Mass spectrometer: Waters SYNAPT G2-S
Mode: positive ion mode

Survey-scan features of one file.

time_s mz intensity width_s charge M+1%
400 805.416 1.2e3 4 - -
400 599.303 9.9e2 5 1 40
400 214.917 6.0e2 143 - -
400 143.040 4.9e2 54 - -
400 416.231 4.5e2 7 - -
400 241.068 4.1e2 8 - -
400 133.065 3.7e2 19 - -
400 411.728 3.5e2 4 - -
400 199.125 2.8e2 17 - -
400 807.424 2.5e2 7 - -
400 129.952 2.5e2 33 - -
400 207.099 2.4e2 30 - -
400 217.990 1.8e2 15 - -
400 245.893 1.4e2 17 - -
401 789.443 2.0e3 4 1 35
401 395.225 1.9e3 4 2 44
401 384.234 1.8e3 4 2 31
401 414.203 1.7e3 4 2 41
401 403.210 1.1e3 4 2 41
401 403.739 1.0e3 5 2 62
401 805.426 9.4e2 8 - -
401 784.488 8.4e2 4 - -
401 458.240 6.5e2 4 - -
401 392.748 6.0e2 5 2 53
401 321.130 5.8e2 6 - -
401 337.105 4.8e2 5 - -
401 247.086 4.2e2 6 - -
401 812.528 4.1e2 4 - -
401 455.762 3.9e2 4 - -
401 422.193 3.2e2 8 - -
401 213.922 3.1e2 81 - -
401 266.134 2.8e2 39 - -
401 185.928 2.8e2 9 - -
401 767.462 2.6e2 4 - -
401 275.887 2.0e2 10 - -
401 297.875 2.0e2 38 - -
401 232.128 1.7e2 8 - -
401 657.235 1.7e2 10 - -
402 701.493 2.5e3 5 1 49
402 120.024 1.0e3 149 - -
